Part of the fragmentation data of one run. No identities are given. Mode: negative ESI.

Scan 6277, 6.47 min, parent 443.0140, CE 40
443.0094 <999>, 422.9998 <512>, 102.9558 <497>, 402.9976 <462>, 112.9860 <403>,
383.0007 <397>, 362.9957 <362>, 238.9310 <316>, 314.9937 <306>, 342.9898 <243>,
290.9909 <173>, 276.9927 <163>, 300.9820 <139>, 295.0037 <133>, 334.9958 <125>,
226.9961 <123>, 375.1842 <122>, 170.9449 <121>

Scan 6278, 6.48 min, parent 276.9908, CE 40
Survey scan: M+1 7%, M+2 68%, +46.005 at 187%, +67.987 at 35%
276.9949 <999>, 256.9881 <553>, 228.9887 <403>, 214.0594 <207>, 236.9997 <193>,
216.9929 <155>, 190.9926 <136>, 140.9949 <133>, 192.9897 <103>, 188.9956 <98>,
248.9967 <89>, 209.0050 <89>, 257.0162 <83>, 178.9943 <76>, 214.0855 <65>,
206.9906 <62>, 226.9957 <59>, 237.0219 <54>

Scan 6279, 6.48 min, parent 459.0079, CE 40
459.0117 <999>, 439.0001 <406>, 399.0039 <405>, 217.1841 <313>, 378.9991 <310>,
419.0020 <267>, 338.9953 <225>, 358.9976 <211>, 300.9889 <207>, 217.1579 <195>,
330.9848 <165>, 350.9913 <151>, 283.0034 <145>, 302.9902 <137>, 323.0854 <127>,
264.9922 <115>, 312.9941 <113>, 292.9871 <112>

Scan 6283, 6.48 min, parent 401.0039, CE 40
401.0043 <999>, 340.9918 <651>, 213.7956 <561>, 381.0013 <471>, 360.9982 <432>,
320.9945 <311>, 290.9907 <209>, 264.9938 <174>, 228.9888 <169>, 252.9877 <166>,
292.9895 <162>, 300.9974 <161>, 266.9861 <152>, 296.9968 <148>, 312.9965 <125>,
216.9913 <120>, 352.9933 <108>, 276.9932 <104>

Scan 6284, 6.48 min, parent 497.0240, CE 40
437.0035 <999>, 477.0071 <955>, 264.9926 <932>, 312.9948 <881>, 333.0020 <790>,
302.9908 <778>, 457.0101 <765>, 376.9908 <764>, 416.9980 <676>, 112.9855 <630>,
284.9987 <604>, 300.9878 <567>, 396.9937 <549>, 350.9931 <533>, 292.9896 <468>,
353.0054 <403>, 313.0324 <356>, 228.9911 <351>

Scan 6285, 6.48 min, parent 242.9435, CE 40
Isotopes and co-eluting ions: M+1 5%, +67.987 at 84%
174.9554 <999>, 146.9603 <698>, 118.9652 <129>, 202.9926 <94>, 222.9978 <77>,
215.7984 <48>, 194.9873 <48>, 222.9794 <34>, 92.9946 <31>, 160.9756 <27>,
166.9918 <26>, 128.9949 <23>

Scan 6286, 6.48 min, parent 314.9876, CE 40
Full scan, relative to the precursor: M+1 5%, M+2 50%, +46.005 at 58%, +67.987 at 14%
266.9851 <999>, 294.9861 <839>, 228.9888 <471>, 274.9982 <465>, 226.9917 <287>,
178.9919 <279>, 246.9998 <249>, 244.9831 <235>, 110.9745 <223>, 216.9888 <220>,
62.9630 <195>, 254.9902 <136>, 295.0107 <135>, 112.9856 <97>, 141.0116 <89>,
206.9883 <86>, 255.0127 <84>, 264.9936 <84>

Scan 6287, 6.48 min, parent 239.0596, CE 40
195.1385 <999>, 223.0280 <914>, 102.9556 <87>, 218.9870 <73>, 190.9922 <72>,
91.0209 <58>, 74.9896 <49>, 177.1276 <31>, 198.9995 <28>, 149.0086 <26>,
140.9946 <25>, 178.9930 <23>

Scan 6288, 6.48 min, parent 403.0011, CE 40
403.0007 <999>, 342.9900 <495>, 382.9991 <444>, 362.9961 <436>, 314.9920 <353>,
322.9938 <245>, 302.9927 <238>, 266.9904 <225>, 278.9903 <212>, 316.9895 <190>,
298.9976 <155>, 274.9971 <148>, 226.9948 <145>, 264.9930 <134>, 92.9954 <131>,
301.0020 <127>, 283.0032 <122>, 295.0029 <122>

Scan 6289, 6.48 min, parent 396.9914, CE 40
261.1110 <999>, 329.2333 <923>, 351.2155 <677>, 376.9971 <595>, 290.9850 <592>,
356.9907 <547>, 336.9993 <472>, 288.9945 <450>, 240.9879 <404>, 193.0838 <399>,
316.9931 <396>, 329.0992 <372>, 171.1018 <317>, 233.1153 <297>, 214.9824 <282>,
308.9954 <237>, 328.9910 <233>, 268.9884 <221>

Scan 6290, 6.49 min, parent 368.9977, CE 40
369.0003 <999>, 328.9904 <756>, 348.9975 <631>, 288.9945 <315>, 308.9986 <297>,
215.8344 <296>, 164.9263 <199>, 252.9879 <188>, 240.9877 <186>, 268.9881 <155>,
216.9890 <137>, 280.9879 <132>, 264.9890 <119>, 278.9910 <102>, 92.9952 <99>,
340.9896 <92>, 202.9949 <92>, 272.9984 <86>

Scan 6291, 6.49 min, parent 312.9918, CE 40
272.9982 <999>, 252.9931 <824>, 292.9918 <641>, 264.9936 <553>, 244.9879 <417>,
178.9920 <385>, 216.9889 <366>, 226.9923 <208>, 206.9907 <165>, 197.0046 <159>,
228.9927 <155>, 128.9971 <149>, 140.9964 <143>, 233.0059 <134>, 300.9900 <132>,
248.9991 <129>, 247.0034 <127>, 242.9903 <122>

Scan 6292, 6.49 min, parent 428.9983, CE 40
409.0046 <999>, 388.9966 <803>, 300.9970 <708>, 368.9893 <656>, 348.9984 <467>,
302.9920 <355>, 340.9941 <327>, 252.9929 <280>, 266.9911 <224>, 262.9958 <223>,
320.9964 <216>, 290.9887 <215>, 264.9920 <210>, 328.9921 <209>, 318.9846 <207>,
157.0127 <203>, 284.9978 <189>, 89.0235 <183>

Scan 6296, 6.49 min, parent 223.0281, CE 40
223.0279 <999>, 74.9896 <84>, 149.0086 <74>, 202.9928 <43>, 206.9965 <39>,
182.9874 <33>, 154.9919 <26>, 93.0001 <21>, 116.9947 <20>, 215.0576 <9>,
195.1384 <9>, 203.0133 <9>, 205.1235 <8>, 215.0844 <7>, 78.9578 <7>,
183.0071 <7>

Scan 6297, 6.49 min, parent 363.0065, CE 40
363.0024 <999>, 302.9914 <681>, 322.9917 <652>, 342.9919 <462>, 158.9777 <346>,
318.9792 <223>, 283.0024 <196>, 256.9830 <192>, 228.9883 <161>, 226.9683 <149>,
130.9825 <148>, 314.9858 <140>, 262.9966 <136>, 168.9888 <128>, 266.9857 <111>,
190.9928 <107>, 226.9953 <106>, 235.0019 <93>

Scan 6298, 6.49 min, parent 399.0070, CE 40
399.0028 <999>, 378.9973 <559>, 338.9948 <520>, 214.1093 <411>, 358.9996 <397>,
290.9911 <349>, 318.9879 <301>, 298.9927 <185>, 252.9879 <151>, 301.0010 <139>,
310.9987 <124>, 330.9883 <123>, 240.9919 <120>, 250.9961 <115>, 271.0035 <112>,
264.9933 <101>, 350.9967 <97>, 223.0020 <87>

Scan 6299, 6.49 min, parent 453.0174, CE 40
112.9845 <999>, 248.9605 <378>, 180.9724 <214>, 453.0132 <121>, 214.9493 <80>,
433.0038 <61>, 392.9954 <40>, 372.9947 <39>, 413.0051 <38>, 316.9479 <37>,
352.9938 <33>, 276.9935 <29>, 214.9231 <28>, 328.9896 <27>, 309.0005 <25>,
364.9904 <22>, 240.9924 <22>, 312.9940 <22>

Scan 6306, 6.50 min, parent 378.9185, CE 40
174.9555 <999>, 146.9603 <473>, 242.9437 <259>, 338.9848 <172>, 290.9850 <165>,
358.9912 <165>, 318.9781 <163>, 252.9889 <60>, 298.9923 <60>, 216.8154 <59>,
118.9654 <52>, 311.2233 <46>, 250.9924 <38>, 268.9840 <32>, 240.9889 <32>,
270.9980 <31>, 202.9918 <29>, 243.0998 <29>

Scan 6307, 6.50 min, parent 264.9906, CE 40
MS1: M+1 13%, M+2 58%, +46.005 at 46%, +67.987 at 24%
264.9890 <999>, 216.9890 <502>, 244.9828 <457>, 178.9920 <230>, 96.9590 <178>,
224.9955 <61>, 214.1382 <59>, 214.1644 <52>, 197.0021 <47>, 194.9874 <44>,
176.9956 <36>, 128.9951 <36>, 214.9928 <35>, 116.9948 <33>, 112.9856 <25>,
166.9938 <23>, 205.0107 <18>, 154.9930 <18>

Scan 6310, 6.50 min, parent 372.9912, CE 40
352.9952 <999>, 357.0144 <809>, 332.9975 <770>, 312.9891 <766>, 264.9880 <690>,
266.9854 <649>, 292.9894 <604>, 225.0083 <455>, 216.9883 <398>, 279.2333 <365>,
284.9968 <343>, 228.9928 <336>, 267.2336 <290>, 248.9940 <247>, 301.0013 <247>,
174.9553 <244>, 208.9791 <236>, 304.9909 <232>

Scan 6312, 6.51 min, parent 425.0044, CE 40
425.0069 <999>, 357.2650 <831>, 214.0389 <642>, 405.0033 <434>, 364.9939 <408>,
384.9891 <353>, 379.2464 <230>, 300.9861 <185>, 324.9968 <183>, 344.9995 <174>,
276.9932 <151>, 313.2798 <136>, 318.9865 <128>, 290.9911 <124>, 92.9956 <116>,
112.9855 <114>, 288.9937 <111>, 213.1872 <84>

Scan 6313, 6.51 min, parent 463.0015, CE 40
300.9895 <999>, 443.0047 <975>, 402.9928 <958>, 422.9912 <951>, 146.9390 <556>,
190.9295 <503>, 362.9922 <395>, 152.9961 <359>, 259.0018 <352>, 290.9887 <338>,
102.9482 <327>, 112.9848 <316>, 354.9878 <291>, 382.9976 <287>, 338.9908 <274>,
342.9886 <248>, 442.9260 <247>, 318.9818 <212>

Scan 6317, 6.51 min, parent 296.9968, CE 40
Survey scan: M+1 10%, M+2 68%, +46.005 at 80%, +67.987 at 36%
297.0010 <999>, 276.9890 <446>, 256.9830 <430>, 228.9888 <362>, 248.9955 <230>,
214.2541 <150>, 149.0090 <141>, 180.9892 <88>, 190.9921 <74>, 264.9846 <74>,
230.9857 <60>, 140.9948 <58>, 226.9929 <45>, 178.9941 <41>, 209.0043 <38>,
160.9771 <38>, 237.0001 <34>, 116.9958 <29>

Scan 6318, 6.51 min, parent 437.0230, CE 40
396.9942 <999>, 416.9948 <926>, 376.9948 <837>, 356.9948 <749>, 272.9958 <471>,
300.9880 <465>, 336.9883 <438>, 288.9895 <436>, 293.0056 <382>, 313.0122 <374>,
252.9929 <349>, 290.9905 <314>, 164.9285 <302>, 266.9911 <279>, 240.9922 <265>,
302.9882 <213>, 326.9887 <208>, 328.9861 <200>

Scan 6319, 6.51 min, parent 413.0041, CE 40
413.0061 <999>, 393.0012 <400>, 352.9926 <389>, 373.0005 <363>, 332.9934 <193>,
312.9965 <170>, 264.9884 <155>, 306.9879 <137>, 276.9937 <127>, 240.9930 <127>,
302.9919 <125>, 324.9982 <113>, 304.9906 <110>, 292.9901 <106>, 256.9881 <93>,
288.9941 <88>, 297.0005 <86>, 278.9916 <80>

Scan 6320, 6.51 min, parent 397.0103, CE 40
376.9968 <999>, 329.2331 <966>, 356.9888 <809>, 351.2163 <716>, 261.1108 <654>,
336.9995 <654>, 290.9851 <630>, 288.9885 <586>, 240.9881 <565>, 316.9928 <496>,
328.9911 <340>, 268.9883 <310>, 308.9964 <285>, 301.0006 <283>, 233.1192 <258>,
329.1025 <246>, 193.0872 <217>, 252.9931 <204>

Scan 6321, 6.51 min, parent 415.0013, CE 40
415.0046 <999>, 394.9936 <542>, 214.8134 <492>, 374.9985 <491>, 354.9913 <447>,
314.9937 <366>, 326.9925 <338>, 334.9889 <264>, 240.9921 <197>, 290.9919 <184>,
328.9900 <157>, 268.9883 <139>, 238.9956 <135>, 288.9940 <132>, 278.9908 <132>,
346.9978 <129>, 306.9862 <128>, 259.0024 <125>

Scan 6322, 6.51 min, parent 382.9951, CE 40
382.9945 <999>, 363.0017 <483>, 322.9913 <445>, 342.9950 <414>, 302.9919 <404>,
314.9920 <280>, 215.8766 <249>, 110.9746 <226>, 282.9998 <201>, 274.9935 <185>,
256.9826 <172>, 228.9888 <169>, 276.9932 <141>, 266.9899 <140>, 226.9950 <134>,
178.9643 <122>, 262.9967 <120>, 178.9941 <119>

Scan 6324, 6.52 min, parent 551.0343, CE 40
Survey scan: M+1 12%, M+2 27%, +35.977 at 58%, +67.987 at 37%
300.9786 <999>, 367.0029 <728>, 326.9898 <727>, 346.9974 <724>, 387.0090 <608>,
491.0093 <357>, 531.0147 <353>, 511.0110 <346>, 484.2850 <280>, 407.0137 <277>,
221.0064 <276>, 484.3596 <216>

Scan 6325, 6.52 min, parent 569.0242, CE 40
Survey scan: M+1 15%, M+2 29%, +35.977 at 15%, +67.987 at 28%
569.0217 <999>, 364.9885 <992>, 501.3127 <627>, 384.9937 <616>, 549.0314 <589>,
57.0338 <546>, 489.0030 <529>, 486.3235 <519>, 425.0045 <506>, 300.9731 <490>,
404.9958 <479>, 508.9937 <477>, 508.3024 <471>, 301.0093 <379>, 59.0131 <372>,
449.0017 <311>, 337.0049 <300>, 266.9909 <299>

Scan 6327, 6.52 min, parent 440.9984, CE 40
373.2594 <999>, 214.1938 <639>, 400.9980 <385>, 174.9553 <355>, 421.0045 <347>,
304.9145 <313>, 316.9822 <313>, 380.9940 <273>, 146.9606 <270>, 264.9890 <238>,
336.9895 <231>, 266.9908 <229>, 361.0037 <224>, 301.0023 <223>, 314.9919 <194>,
340.9953 <166>, 312.9962 <165>, 352.9900 <161>

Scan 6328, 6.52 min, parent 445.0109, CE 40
214.7502 <999>, 404.9966 <672>, 425.0045 <659>, 364.9929 <651>, 384.9973 <559>,
301.0005 <313>, 290.9905 <290>, 288.9935 <262>, 318.9861 <261>, 324.9984 <250>,
112.9856 <247>, 104.9536 <232>, 252.9923 <231>, 344.9995 <230>, 314.9903 <195>,
268.9873 <191>, 377.1963 <174>, 320.9990 <166>

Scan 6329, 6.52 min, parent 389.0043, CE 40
389.0026 <999>, 328.9934 <469>, 349.0005 <419>, 214.1784 <344>, 368.9960 <343>,
300.9980 <321>, 252.9935 <241>, 288.9951 <232>, 308.9988 <215>, 340.9916 <144>,
92.9945 <135>, 280.9892 <128>, 216.9924 <124>, 214.1525 <119>, 214.9959 <105>,
321.0019 <104>, 273.0002 <95>, 302.9914 <94>

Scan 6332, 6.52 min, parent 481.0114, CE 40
214.0480 <999>, 461.0080 <377>, 421.0042 <320>, 214.0740 <318>, 441.0056 <290>,
300.9767 <252>, 297.0006 <236>, 290.9921 <224>, 400.9952 <202>, 240.9915 <197>,
380.9878 <164>, 288.9930 <150>, 276.9904 <148>, 337.0118 <148>, 360.9954 <131>,
340.9886 <128>, 216.9881 <121>, 317.0033 <118>

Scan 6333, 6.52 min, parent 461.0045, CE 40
461.0082 <999>, 215.8799 <564>, 440.9921 <373>, 421.0000 <372>, 400.9908 <363>,
300.9889 <226>, 352.9884 <207>, 312.9948 <183>, 380.9844 <175>, 264.9909 <171>,
360.9962 <157>, 314.9886 <116>, 112.9855 <115>, 332.9987 <100>, 268.9878 <100>,
336.9921 <91>, 215.8547 <89>, 229.0112 <87>

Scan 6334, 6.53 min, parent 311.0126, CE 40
174.9554 <999>, 146.9602 <487>, 290.9814 <205>, 267.1966 <146>, 311.0105 <145>,
293.2126 <142>, 171.1019 <115>, 250.9929 <107>, 242.9436 <87>, 271.0024 <82>,
118.9651 <80>, 216.2524 <64>, 202.9924 <53>, 293.1760 <52>, 240.9892 <51>,
243.1003 <50>, 213.1851 <49>, 139.1120 <47>

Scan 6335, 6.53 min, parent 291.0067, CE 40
250.9927 <999>, 213.8782 <787>, 204.9890 <729>, 271.0087 <582>, 202.9924 <534>,
270.9839 <515>, 223.0012 <475>, 240.9887 <364>, 230.9863 <357>, 154.9917 <333>,
112.9844 <225>, 162.9982 <209>, 187.0007 <193>, 108.9905 <148>, 164.9970 <136>,
92.9954 <130>, 192.9914 <128>, 140.9965 <128>

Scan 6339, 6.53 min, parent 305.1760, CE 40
264.9941 <999>, 305.1759 <953>, 174.9556 <821>, 284.9963 <595>, 146.9602 <578>,
216.9890 <535>, 244.9876 <465>, 135.0806 <414>, 214.1367 <328>, 178.9918 <291>,
249.1501 <228>, 256.9884 <148>, 287.1658 <141>, 118.9655 <123>, 214.9930 <120>,
224.9965 <119>, 228.9893 <112>, 300.9881 <94>

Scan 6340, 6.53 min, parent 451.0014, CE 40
411.0019 <999>, 390.9955 <980>, 431.0033 <920>, 370.9936 <722>, 350.9941 <598>,
247.0011 <462>, 342.9872 <406>, 110.9755 <392>, 278.9884 <364>, 240.9916 <350>,
314.9902 <333>, 306.9861 <329>, 276.9917 <290>, 346.9969 <278>, 226.9930 <273>,
92.9949 <242>, 326.9888 <230>, 310.9980 <222>

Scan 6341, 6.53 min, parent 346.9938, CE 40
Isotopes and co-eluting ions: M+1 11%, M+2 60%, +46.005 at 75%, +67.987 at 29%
306.9869 <999>, 326.9943 <981>, 240.9889 <584>, 278.9905 <494>, 215.8744 <342>,
258.9994 <193>, 286.9993 <186>, 238.9916 <180>, 298.9984 <158>, 266.9919 <147>,
190.9944 <129>, 116.9961 <115>, 261.0003 <100>, 276.9948 <95>, 202.9945 <93>,
218.9882 <90>, 301.0047 <86>, 250.9949 <79>

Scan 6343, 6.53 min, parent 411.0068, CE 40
214.1530 <999>, 391.0016 <844>, 350.9945 <830>, 371.0009 <672>, 330.9887 <578>,
302.9917 <551>, 300.9917 <373>, 290.9926 <254>, 283.0040 <236>, 264.9930 <231>,
322.9980 <229>, 262.9975 <223>, 306.9858 <175>, 311.0002 <170>, 226.9951 <138>,
235.0015 <137>, 214.9939 <134>, 314.9890 <131>

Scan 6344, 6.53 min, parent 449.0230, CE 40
429.0036 <999>, 388.9987 <909>, 408.9923 <812>, 300.9981 <735>, 368.9946 <589>,
302.9909 <500>, 348.9954 <470>, 284.9989 <447>, 264.9924 <445>, 340.9895 <420>,
252.9930 <404>, 216.9915 <290>, 322.9961 <265>, 266.9869 <248>, 178.9942 <248>,
240.9936 <243>, 321.0005 <242>, 328.9877 <210>

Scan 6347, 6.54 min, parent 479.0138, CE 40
213.9096 <999>, 459.0100 <621>, 438.9978 <552>, 418.9984 <523>, 398.9923 <403>,
213.9468 <401>, 352.9865 <322>, 300.9858 <290>, 378.9892 <268>, 302.9878 <218>,
334.9990 <214>, 213.9828 <212>, 213.8354 <206>, 310.9992 <202>, 358.9976 <201>,
390.9864 <196>, 295.0030 <191>, 216.9910 <191>

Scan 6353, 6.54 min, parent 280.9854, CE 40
240.9887 <999>, 280.9889 <777>, 261.0003 <659>, 232.9825 <342>, 204.9890 <336>,
214.8463 <317>, 116.9947 <229>, 216.9883 <186>, 252.9933 <147>, 221.0056 <147>,
166.9918 <143>, 194.9871 <141>, 213.1489 <125>, 212.9966 <108>, 200.9987 <100>,
164.9979 <93>, 233.0070 <79>, 190.9946 <71>

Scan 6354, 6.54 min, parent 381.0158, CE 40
340.9918 <999>, 360.9994 <652>, 320.9956 <533>, 300.9938 <420>, 252.9927 <287>,
264.9890 <237>, 228.9901 <237>, 290.9849 <222>, 280.9887 <212>, 92.9947 <170>,
266.9899 <154>, 273.0004 <148>, 312.2310 <143>, 216.9919 <141>, 292.9890 <122>,
294.9855 <113>, 314.9930 <113>, 352.9875 <79>

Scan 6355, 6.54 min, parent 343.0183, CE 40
322.9987 <999>, 302.9925 <895>, 216.9888 <390>, 262.9977 <369>, 283.0090 <329>,
282.9851 <266>, 234.9988 <243>, 254.9906 <230>, 256.9832 <211>, 214.9925 <210>,
228.9885 <205>, 300.9866 <174>, 266.9907 <168>, 274.9969 <141>, 314.9911 <132>,
242.9908 <132>, 226.9962 <129>, 192.9918 <112>

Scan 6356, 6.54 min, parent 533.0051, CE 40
216.0112 <999>, 533.0130 <687>, 329.0050 <416>, 300.9974 <379>, 309.0006 <314>,
288.9919 <300>, 59.0130 <285>, 513.0092 <281>, 493.0065 <280>, 216.0365 <252>,
369.0234 <239>, 340.9876 <205>, 302.9892 <197>, 433.0013 <195>, 472.9982 <192>,
404.0810 <179>, 364.9882 <175>, 264.9905 <169>

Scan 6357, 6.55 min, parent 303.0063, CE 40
282.9856 <999>, 216.9891 <867>, 254.9894 <388>, 262.9918 <352>, 214.9925 <253>,
213.8397 <230>, 234.9995 <225>, 154.9920 <205>, 166.9919 <175>, 213.8660 <172>,
242.9901 <150>, 92.9944 <142>, 116.9945 <134>, 300.9970 <117>, 204.9910 <84>,
176.9974 <77>, 223.0007 <73>, 166.9252 <72>

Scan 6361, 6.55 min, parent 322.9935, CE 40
302.9917 <999>, 282.9852 <668>, 216.9891 <598>, 262.9926 <370>, 254.9894 <307>,
215.1178 <271>, 283.0154 <221>, 234.9990 <218>, 214.9929 <191>, 242.9905 <168>,
116.9949 <147>, 166.9920 <147>, 92.9945 <120>, 256.9846 <117>, 232.9865 <106>,
252.9921 <103>, 272.9993 <87>, 236.9985 <76>

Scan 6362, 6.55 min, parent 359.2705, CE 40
359.2742 <999>, 209.1292 <358>, 338.9952 <307>, 318.9883 <275>, 290.9847 <237>,
95.0490 <157>, 221.1287 <139>, 250.9931 <115>, 59.0127 <109>, 298.9998 <98>,
245.1904 <96>, 271.0003 <75>, 252.9886 <73>, 202.9926 <71>, 240.9879 <66>,
268.9889 <56>, 254.9901 <54>, 116.9960 <54>

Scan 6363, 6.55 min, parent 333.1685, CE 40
315.1580 <999>, 333.1683 <706>, 247.1703 <325>, 312.9974 <266>, 264.9882 <189>,
266.9855 <187>, 216.9892 <171>, 292.9910 <155>, 289.1786 <149>, 214.0212 <121>,
252.9926 <115>, 272.9999 <110>, 244.9874 <90>, 213.9941 <90>, 284.9951 <70>,
178.9928 <68>, 221.1903 <61>, 226.9931 <61>

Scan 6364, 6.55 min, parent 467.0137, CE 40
427.0001 <999>, 446.9962 <978>, 406.9966 <660>, 386.9950 <649>, 322.9976 <632>,
302.9914 <614>, 366.9892 <606>, 340.9848 <494>, 290.9901 <466>, 343.0011 <414>,
338.9896 <397>, 278.9902 <342>, 252.9913 <326>, 301.0095 <308>, 326.9933 <308>,
92.9950 <304>, 271.0008 <301>, 363.0047 <295>

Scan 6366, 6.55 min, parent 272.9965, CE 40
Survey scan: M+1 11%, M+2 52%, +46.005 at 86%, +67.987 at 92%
272.9951 <999>, 252.9936 <591>, 232.9872 <391>, 204.9915 <255>, 116.9947 <206>,
233.0107 <152>, 166.9924 <148>, 185.0016 <125>, 212.9968 <109>, 202.9953 <94>,
205.0104 <82>, 253.0162 <77>, 216.9917 <73>, 244.9876 <68>, 140.9965 <62>,
178.9943 <62>, 182.9889 <48>, 187.0005 <48>

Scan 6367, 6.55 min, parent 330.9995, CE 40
290.9909 <999>, 310.9919 <583>, 271.0014 <261>, 216.9888 <220>, 250.9923 <200>,
244.9832 <182>, 240.9886 <176>, 204.9886 <157>, 178.9923 <152>, 302.9854 <142>,
130.9915 <126>, 262.9921 <125>, 264.9933 <115>, 180.9909 <114>, 214.9948 <113>,
300.9884 <112>, 223.0011 <94>, 242.9896 <94>

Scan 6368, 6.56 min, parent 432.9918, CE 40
352.9921 <999>, 413.0054 <885>, 392.9889 <831>, 372.9984 <767>, 284.9784 <495>,
333.0012 <408>, 264.9930 <385>, 240.9922 <377>, 312.9952 <326>, 306.9873 <323>,
288.9914 <323>, 276.9932 <318>, 324.9958 <307>, 364.9907 <276>, 308.9995 <253>,
304.9872 <238>, 228.9902 <227>, 301.0042 <216>

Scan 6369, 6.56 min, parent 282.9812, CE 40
216.9890 <999>, 262.9982 <447>, 214.9924 <342>, 254.9898 <338>, 166.9923 <267>,
234.9996 <263>, 242.9910 <235>, 194.9875 <229>, 116.9948 <211>, 223.0009 <177>,
265.1806 <162>, 92.9947 <150>, 202.9928 <148>, 178.9945 <109>, 243.0118 <107>,
215.1679 <93>, 128.9962 <82>, 199.0014 <78>

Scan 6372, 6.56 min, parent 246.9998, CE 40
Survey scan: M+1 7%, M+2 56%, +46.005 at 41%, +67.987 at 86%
246.9999 <999>, 226.9931 <315>, 178.9920 <308>, 198.9985 <192>, 206.9869 <190>,
215.1224 <82>, 140.9948 <79>, 110.9745 <57>, 130.9918 <34>, 178.9507 <30>,
207.0061 <29>, 150.9548 <27>, 180.9910 <27>, 176.9979 <26>, 128.9962 <22>,
197.0039 <15>, 156.9913 <14>, 161.0028 <14>

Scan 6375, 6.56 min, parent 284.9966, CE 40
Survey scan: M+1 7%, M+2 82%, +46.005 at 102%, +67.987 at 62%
264.9943 <999>, 284.9964 <939>, 244.9877 <688>, 216.9888 <614>, 178.9920 <408>,
148.9568 <160>, 217.8057 <139>, 197.0026 <117>, 224.9995 <102>, 223.0315 <96>,
176.9973 <86>, 154.9941 <86>, 245.0110 <82>, 214.9949 <79>, 120.9625 <75>,
194.9897 <75>, 256.9877 <71>, 216.9482 <70>

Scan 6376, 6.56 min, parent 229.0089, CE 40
229.0113 <999>, 209.0044 <354>, 188.9963 <323>, 161.0009 <220>, 92.9946 <156>,
181.0092 <135>, 142.9920 <101>, 208.9845 <84>, 178.9918 <83>, 140.9949 <81>,
180.9906 <74>, 211.1339 <59>, 160.9749 <59>, 132.9807 <45>, 199.0649 <42>,
167.1443 <40>, 168.9910 <35>, 116.9951 <31>

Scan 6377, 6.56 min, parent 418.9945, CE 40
418.9934 <999>, 378.9922 <512>, 399.0032 <480>, 338.9938 <404>, 358.9927 <387>,
300.9940 <281>, 290.9918 <200>, 318.9880 <195>, 252.9922 <136>, 314.9913 <121>,
216.9917 <113>, 302.9911 <112>, 266.9891 <107>, 298.9983 <105>, 228.9921 <102>,
264.9919 <94>, 235.0020 <92>, 309.9879 <90>

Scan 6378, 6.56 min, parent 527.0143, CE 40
213.8253 <999>, 213.7989 <848>, 300.9908 <630>, 527.0108 <504>, 507.0067 <237>,
467.0044 <212>, 112.9858 <147>, 92.9953 <129>, 288.9071 <121>, 419.0066 <114>,
426.9876 <113>, 296.8588 <111>, 447.0021 <107>, 489.2401 <107>

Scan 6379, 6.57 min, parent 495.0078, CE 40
495.0043 <999>, 112.9846 <635>, 300.9963 <571>, 455.0045 <404>, 475.0081 <371>,
290.9522 <324>, 414.9965 <309>, 302.9892 <190>, 374.9946 <182>, 434.9964 <166>,
350.9900 <147>, 354.9988 <146>, 222.9641 <143>, 364.9881 <135>, 304.9910 <130>,
214.9946 <125>, 238.9972 <124>, 391.0009 <120>

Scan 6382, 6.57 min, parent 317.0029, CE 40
112.9845 <999>, 180.9724 <114>, 296.9955 <46>, 276.9878 <44>, 256.9821 <37>,
228.9882 <30>, 248.9563 <29>, 266.9856 <27>, 248.9914 <21>

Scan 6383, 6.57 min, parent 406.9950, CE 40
366.9941 <999>, 387.0033 <929>, 346.9897 <898>, 215.2105 <867>, 326.9932 <793>,
290.9851 <479>, 318.9882 <412>, 301.0009 <326>, 252.9931 <299>, 338.9944 <283>,
240.9930 <257>, 307.0033 <255>, 316.9906 <206>, 278.9891 <196>, 216.9906 <168>,
92.9952 <164>, 250.9956 <161>, 340.9888 <157>

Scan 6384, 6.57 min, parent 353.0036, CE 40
266.9856 <999>, 332.9928 <891>, 312.9966 <828>, 264.9930 <724>, 216.9886 <518>,
292.9896 <494>, 148.9563 <339>, 284.9947 <264>, 228.9890 <238>, 216.9470 <235>,
304.9899 <187>, 154.9932 <157>, 96.9599 <151>, 302.9912 <151>, 224.9992 <142>,
116.9957 <139>, 285.2101 <136>, 248.9974 <134>

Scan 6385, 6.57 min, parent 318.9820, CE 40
278.9908 <999>, 298.9920 <856>, 238.9923 <361>, 232.9834 <348>, 258.9996 <337>,
290.9846 <334>, 250.9926 <304>, 116.9949 <300>, 204.9888 <277>, 202.9927 <259>,
112.9846 <243>, 154.9917 <240>, 92.9945 <175>, 168.9882 <174>, 182.9885 <163>,
190.9939 <140>, 114.9897 <140>, 300.9990 <137>

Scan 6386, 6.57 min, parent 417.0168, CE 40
397.0022 <999>, 213.8169 <878>, 376.9963 <763>, 290.9858 <571>, 356.9917 <555>,
336.9988 <449>, 288.9948 <429>, 300.9928 <386>, 240.9886 <339>, 316.9925 <309>,
328.9911 <308>, 213.8423 <239>, 309.0005 <218>, 252.9924 <201>, 349.2065 <186>,
216.9906 <158>, 272.9999 <154>, 310.9941 <144>

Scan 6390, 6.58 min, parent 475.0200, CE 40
435.0008 <999>, 455.0082 <919>, 414.9942 <760>, 395.0011 <589>, 374.9966 <571>,
354.9888 <384>, 301.0110 <372>, 326.9894 <337>, 300.9704 <275>, 146.9874 <226>,
252.9945 <198>, 286.9940 <197>, 238.9935 <188>, 128.9976 <187>, 234.9998 <178>,
366.9931 <174>, 290.9885 <174>, 431.8477 <170>

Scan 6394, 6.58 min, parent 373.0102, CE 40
357.0136 <999>, 225.0078 <580>, 352.9943 <524>, 332.9969 <410>, 266.9867 <363>,
264.9932 <323>, 208.9757 <318>, 312.9963 <308>, 292.9893 <271>, 216.9892 <209>,
228.9878 <168>, 174.9550 <129>, 284.9955 <128>, 146.9598 <118>, 248.9953 <117>,
304.9144 <116>, 358.9997 <99>, 283.0003 <94>

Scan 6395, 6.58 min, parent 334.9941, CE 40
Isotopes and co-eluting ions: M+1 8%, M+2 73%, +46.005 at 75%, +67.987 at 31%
314.9935 <999>, 266.9855 <691>, 294.9866 <579>, 228.9891 <467>, 274.9985 <236>,
213.9521 <210>, 216.9887 <201>, 213.9784 <196>, 244.9881 <174>, 226.9924 <161>,
246.9993 <150>, 178.9920 <145>, 264.9939 <111>, 248.9991 <104>, 301.0048 <98>,
116.9959 <79>, 170.9895 <76>, 108.9907 <74>

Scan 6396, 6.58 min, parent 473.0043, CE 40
473.0009 <999>, 452.9925 <536>, 433.0009 <461>, 215.9189 <436>, 328.9877 <339>,
215.8924 <297>, 348.9964 <293>, 392.9937 <275>, 412.9974 <257>, 324.9968 <247>,
364.9907 <213>, 301.0070 <174>, 352.9947 <170>, 326.9908 <165>, 368.9988 <131>,
372.9996 <119>, 238.9931 <118>, 385.0001 <106>

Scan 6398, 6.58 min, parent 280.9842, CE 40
280.9881 <999>, 240.9885 <602>, 260.9999 <385>, 232.9871 <180>, 215.2315 <164>,
204.9890 <151>, 116.9947 <122>, 252.9881 <114>, 221.0041 <91>, 166.9916 <76>,
194.9867 <72>, 216.9914 <63>, 200.9985 <59>, 212.9993 <58>, 164.9975 <55>,
214.9957 <50>, 130.9929 <41>, 128.9962 <36>

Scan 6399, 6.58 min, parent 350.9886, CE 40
290.9915 <999>, 330.9955 <801>, 310.9966 <613>, 302.9850 <524>, 216.9884 <391>,
264.9892 <302>, 271.0001 <290>, 266.9907 <277>, 300.9926 <248>, 262.9935 <247>,
214.9930 <240>, 244.9834 <217>, 193.0840 <215>, 178.9940 <210>, 240.9927 <183>,
233.1186 <169>, 283.0048 <158>, 235.0016 <157>

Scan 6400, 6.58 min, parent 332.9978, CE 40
315.1577 <999>, 332.9971 <804>, 312.9977 <397>, 264.9935 <345>, 292.9911 <340>,
266.9858 <312>, 247.1702 <285>, 214.2307 <263>, 216.9890 <236>, 272.9986 <201>,
289.1781 <156>, 244.9873 <149>, 284.9967 <147>, 252.9932 <143>, 315.1927 <134>,
214.2572 <117>, 178.9946 <113>, 226.9960 <96>

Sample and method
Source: Triticum aestivum
Mass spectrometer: Thermo Q Exactive HF-X Orbitrap
Preparation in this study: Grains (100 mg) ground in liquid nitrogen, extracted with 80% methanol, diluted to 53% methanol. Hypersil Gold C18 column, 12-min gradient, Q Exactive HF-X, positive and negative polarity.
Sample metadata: material: grain; strain: Zhengmai 7698; method: negative polarity, C18; extract: 80% methanol; sample source: wheat grains
Data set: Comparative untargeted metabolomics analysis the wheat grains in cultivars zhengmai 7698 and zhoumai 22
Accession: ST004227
